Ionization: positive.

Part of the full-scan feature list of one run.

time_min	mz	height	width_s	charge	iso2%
17.21	535.491	4.4e1	21	-	-
17.21	527.513	2.7e1	5	-	-
17.21	407.330	2.5e1	4	-	-
17.21	519.464	2.5e1	4	-	-
17.21	741.884	2.3e1	4	-	-
17.21	722.623	2.3e1	5	-	-
17.21	341.264	2.2e1	3	-	-
17.22	625.643	5.2e1	5	-	-
17.22	613.536	4.6e1	6	-	-
17.22	746.737	2.9e1	4	-	-
17.22	742.698	2.3e1	4	-	-
17.22	759.722	2.3e1	3	-	-
17.22	313.241	1.7e1	4	-	-
17.22	794.717	1.3e1	5	-	-
17.23	567.547	6.5e1	4	-	-
17.23	704.686	6.4e1	7	-	-
17.23	645.601	6.1e1	4	-	-
17.23	611.618	5.1e1	5	-	-
17.23	714.672	4.9e1	6	-	-
17.23	518.463	3.4e1	4	-	-
17.23	570.470	3.0e1	5	-	-
17.23	639.539	2.6e1	8	-	-
17.23	478.442	2.4e1	6	-	-
17.23	429.313	2.1e1	3	-	-
17.23	357.260	1.9e1	10	-	-
17.23	563.519	5.8e1	11	-	-
17.23	496.479	4.6e1	7	-	-
17.23	653.661	3.8e1	3	-	-
17.23	841.794	1.5e1	9	-	-
17.24	680.675	6.5e1	5	-	-
17.24	586.520	5.9e1	5	-	-
17.24	661.641	5.4e1	7	-	-
17.24	441.291	4.7e1	6	-	-
17.24	726.676	4.1e1	9	-	-
17.24	697.643	2.5e1	4	-	-
17.24	597.500	2.3e1	4	-	-
17.24	313.230	1.8e1	6	-	-
17.25	508.473	5.8e1	10	-	-
17.25	661.631	5.5e1	12	-	-
17.25	665.663	5.0e1	2	-	-
17.25	770.834	5.0e1	3	-	-
17.25	699.634	4.5e1	4	-	-
17.25	146.980	4.4e1	9	-	-
17.25	559.491	3.6e1	4	-	-
17.25	547.488	3.2e1	2	-	-
17.25	504.444	2.5e1	4	-	-
17.25	583.874	2.3e1	7	-	-
17.25	530.833	2.2e1	3	-	-
17.26	651.648	6.8e1	3	-	-
17.26	613.522	4.9e1	6	-	-
17.26	406.323	4.8e1	8	-	-
17.26	694.711	4.1e1	5	-	-
17.26	1083.765	4.0e1	6	-	-
17.26	492.438	3.5e1	9	-	-
17.26	773.786	2.0e1	6	-	-
17.26	470.470	1.4e1	6	-	-
17.27	659.607	6.6e1	13	-	-
17.27	643.577	5.3e1	5	-	-
17.27	1348.876	5.0e1	4	-	-
17.27	707.491	3.0e1	5	-	-
17.27	796.752	2.3e1	5	-	-
17.27	819.749	1.8e1	5	-	-
17.27	1085.757	1.7e1	2	-	-
17.28	665.453	5.8e1	4	-	-
17.28	553.552	5.8e1	3	-	-
17.28	583.579	5.2e1	5	-	-
17.28	734.752	4.6e1	8	-	-
17.28	731.490	4.0e1	8	-	-
17.28	754.427	3.6e1	4	-	-
17.28	713.634	2.8e1	7	-	-
17.28	703.421	2.4e1	4	-	-
17.28	486.495	1.8e1	7	-	-
17.28	626.569	6.8e1	4	-	-
17.28	716.690	5.5e1	8	-	-
17.28	777.521	4.9e1	7	-	-
17.28	641.562	4.4e1	5	-	-
17.28	681.476	4.2e1	6	-	-
17.28	741.866	2.9e1	4	-	-
17.28	447.893	2.1e1	5	-	-
17.29	413.263	6.5e1	3	-	-
17.29	555.544	3.9e1	6	-	-
17.29	1084.780	3.5e1	3	-	-
17.29	517.434	2.1e1	5	-	-
17.30	637.631	6.5e1	12	-	-
17.30	802.772	5.3e1	4	-	-
17.30	657.599	5.1e1	9	-	-
17.30	570.584	5.0e1	5	-	-
17.30	558.492	4.5e1	7	-	-
17.30	547.495	4.3e1	3	-	-
17.30	605.900	3.2e1	5	-	-
17.30	355.283	2.6e1	4	-	-
17.30	505.429	2.6e1	7	-	-
17.31	675.637	6.0e1	7	-	-
17.31	510.490	6.0e1	5	-	-
17.31	615.559	5.5e1	6	-	-
17.31	629.558	5.3e1	3	-	-
17.31	549.495	5.0e1	4	-	-
17.31	542.561	3.3e1	6	-	-
17.31	497.475	2.7e1	4	-	-
17.31	515.879	1.7e1	5	-	-
17.31	471.346	1.6e1	5	-	-
17.32	702.668	5.8e1	6	-	-
17.32	531.388	5.0e1	5	-	-
17.32	687.645	4.8e1	5	-	-
17.32	487.364	3.8e1	5	-	-
17.32	870.764	3.2e1	6	-	-
17.32	504.453	3.2e1	6	-	-
17.32	515.413	1.8e1	4	-	-
17.32	1075.707	1.5e1	5	-	-
17.33	551.516	6.0e1	5	-	-
17.33	656.604	5.9e1	4	-	-
17.33	598.624	3.7e1	4	-	-
17.33	571.483	3.3e1	3	-	-
17.33	740.697	2.7e1	5	-	-
17.33	326.871	2.3e1	5	-	-
17.34	611.616	5.9e1	7	-	-
17.34	663.660	5.3e1	6	-	-
17.34	399.314	4.6e1	5	-	-
17.34	511.493	3.0e1	5	-	-
17.34	770.822	5.1e1	5	-	-
17.34	597.597	4.8e1	9	-	-
17.34	671.608	4.6e1	9	-	-
17.34	744.717	3.9e1	3	-	-
17.34	766.714	2.7e1	2	-	-
17.34	516.435	2.2e1	3	-	-
17.34	1110.775	1.6e1	3	-	-
17.35	649.631	6.7e1	12	-	-
17.35	469.920	4.7e1	12	-	-
17.35	669.597	4.4e1	7	-	-
17.35	712.666	4.2e1	5	-	-
17.35	685.633	3.8e1	5	-	-
17.35	530.835	2.6e1	9	-	-
17.36	484.479	3.1e1	10	-	-
17.36	470.445	3.0e1	5	-	-
17.36	557.473	2.7e1	5	-	-
17.36	699.193	1.9e1	4	-	-
17.37	617.563	6.6e1	8	-	-
17.37	523.492	5.0e1	14	-	-
17.37	613.532	4.2e1	13	-	-
17.37	691.671	3.3e1	4	-	-
17.37	492.445	3.2e1	11	-	-
17.37	625.523	2.6e1	3	-	-
17.37	651.859	1.7e1	8	-	-
17.37	501.403	1.6e1	5	-	-
17.38	572.508	4.7e1	12	-	-
17.38	506.459	3.9e1	12	-	-
17.38	527.527	3.6e1	10	-	-
17.38	703.668	3.3e1	5	-	-
17.39	549.500	6.7e1	4	-	-
17.39	730.705	4.9e1	9	-	-
17.39	357.260	1.8e1	3	-	-
17.39	456.439	1.7e1	4	-	-
17.39	692.684	6.8e1	10	-	-
17.39	603.553	6.4e1	5	-	-
17.39	690.682	6.3e1	3	-	-
17.39	704.698	6.0e1	6	-	-
17.39	546.485	5.6e1	5	-	-
17.39	508.481	5.3e1	10	-	-
17.39	547.492	4.8e1	7	-	-
17.39	498.493	4.2e1	10	-	-
17.39	906.818	3.9e1	11	-	-
17.39	746.727	3.5e1	4	-	-
17.39	697.632	3.0e1	5	-	-
17.39	519.463	2.9e1	6	-	-
17.39	502.427	2.5e1	6	-	-
17.39	447.897	2.5e1	7	-	-
17.39	464.423	2.0e1	6	-	-
17.39	757.735	1.9e1	7	-	-
17.39	528.424	1.7e1	5	-	-
17.40	639.660	4.2e1	13	-	-
17.40	741.866	3.9e1	5	-	-
17.40	671.599	3.4e1	4	-	-
17.40	673.881	2.6e1	7	-	-
17.40	355.274	1.8e1	4	-	-
17.40	462.841	1.4e1	4	-	-
17.40	102.090	1.3e1	4	-	-
17.41	510.491	6.8e1	6	-	-
17.41	589.536	6.3e1	23	-	-
17.41	657.593	5.7e1	12	-	-
17.41	698.652	5.2e1	14	-	-
17.41	518.470	3.6e1	7	-	-
17.41	698.209	3.3e1	5	-	-
17.41	102.127	1.5e1	4	-	-
17.42	704.682	6.1e1	7	-	-
17.42	615.541	5.7e1	5	-	-
17.42	670.612	5.7e1	18	-	-
17.42	663.645	5.1e1	4	-	-
17.42	541.543	4.4e1	6	-	-
17.42	422.332	4.3e1	5	-	-
17.42	728.673	3.8e1	8	-	-
17.42	516.449	2.9e1	5	-	-
17.42	974.795	2.8e1	6	-	-
17.43	600.536	6.3e1	3	-	-
17.43	661.621	5.9e1	4	-	-
17.43	561.502	5.6e1	6	-	-
17.43	702.840	5.4e1	6	-	-
17.43	712.667	4.7e1	10	-	-
17.43	573.494	4.2e1	12	-	-
17.43	768.717	2.1e1	4	-	-
17.43	543.446	2.1e1	5	-	-
